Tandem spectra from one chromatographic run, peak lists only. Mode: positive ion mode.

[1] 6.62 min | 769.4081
Ion m/z	146.111	163.110	195.084	246.133	247.138	248.142	249.155	278.102	279.105	310.072	314.201	353.200	475.226	491.228
rel. int.	0.263	0.504	0.232	1.000	0.259	0.461	0.263	0.930	0.281	0.285	0.246	0.228	0.232	0.355

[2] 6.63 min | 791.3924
Ion m/z	135.067	219.150	263.161	341.217	407.176	408.191	413.258	449.263	473.170	507.190	652.296	729.751	754.491	756.362
rel. int.	0.549	0.549	0.624	0.753	1.000	0.570	0.624	0.645	0.710	0.570	0.688	0.720	0.591	0.559

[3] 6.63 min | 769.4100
Ion m/z	161.095	163.109	166.066	195.080	246.133	247.137	248.137	278.104	279.107	310.071	351.206	385.231	450.177	630.315
rel. int.	0.191	0.207	0.205	0.160	0.477	0.352	0.274	1.000	0.272	0.289	0.168	0.164	0.234	0.229

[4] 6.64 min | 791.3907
Ion m/z	133.085	218.947	246.120	256.956	289.106	330.936	341.219	362.192	407.177	457.229	473.174	573.284	772.092	791.401
rel. int.	0.039	0.035	0.039	0.035	0.040	0.037	0.075	0.033	0.051	0.038	0.042	0.040	0.033	1.000

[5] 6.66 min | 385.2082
Ion m/z	91.056	135.120	140.108	163.112	165.059	248.146	278.103	280.117	282.115	315.662	316.165	377.197	377.697	382.296
rel. int.	0.426	0.430	0.357	0.570	0.365	1.000	0.482	0.983	0.339	0.391	0.413	0.813	0.474	0.357

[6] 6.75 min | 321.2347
Ion m/z	110.076	222.903	223.171	236.806	241.104	287.096	291.188	298.942	305.245	306.247	319.133	319.221	319.256	321.239
rel. int.	0.053	0.056	0.055	0.050	0.059	0.062	0.062	0.055	0.078	0.085	0.090	0.406	0.094	1.000

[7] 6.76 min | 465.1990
Ion m/z	125.030	138.037	151.044	165.060	166.066	167.053	178.064	218.099	246.129	247.137	248.146	326.106	463.300	465.206
rel. int.	0.094	0.110	0.095	0.110	0.075	0.075	0.077	0.102	0.125	0.142	0.083	0.153	0.116	1.000

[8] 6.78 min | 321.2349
Ion m/z	109.018	137.063	145.115	161.130	173.970	207.099	223.134	229.018	247.061	257.148	319.128	319.151	319.223	321.239
rel. int.	0.098	0.069	0.081	0.073	0.072	0.070	0.072	0.080	0.077	0.069	0.070	0.089	0.248	1.000

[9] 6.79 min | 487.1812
Ion m/z	188.099	195.099	205.065	242.152	254.141	259.076	280.121	291.130	340.219	359.210	378.106	425.695	485.288	487.184
rel. int.	0.069	0.070	0.066	0.069	0.063	0.062	0.068	0.066	0.073	0.072	0.069	0.063	0.106	1.000

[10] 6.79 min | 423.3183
Ion m/z	155.093	157.100	158.101	198.139	201.145	225.162	288.930	316.155	354.166	361.258	363.268	364.272	421.227	423.324
rel. int.	0.116	0.375	0.104	0.104	0.102	0.130	0.140	0.128	0.104	0.108	0.676	0.175	0.165	1.000

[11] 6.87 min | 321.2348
Ion m/z	109.061	135.079	137.059	171.108	204.174	254.916	271.747	277.180	278.183	303.009	319.150	319.189	319.221	321.239
rel. int.	0.076	0.084	0.174	0.076	0.076	0.088	0.084	0.967	0.148	0.079	0.123	0.104	0.373	1.000

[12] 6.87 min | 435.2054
Ion m/z	138.038	161.059	192.093	213.167	237.137	262.129	278.107	279.112	280.121	333.156	426.208	426.705	428.201	433.199
rel. int.	0.143	0.111	0.128	0.117	0.111	0.117	0.156	0.126	0.169	0.120	1.000	0.269	0.190	0.143

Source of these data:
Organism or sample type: Cyanobacteria
Mass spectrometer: maXis
Preparation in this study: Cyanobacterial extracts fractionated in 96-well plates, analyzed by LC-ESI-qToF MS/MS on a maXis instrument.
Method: LC-ESI-qToF MS/MS, maXis
Data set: Cyanobacteria
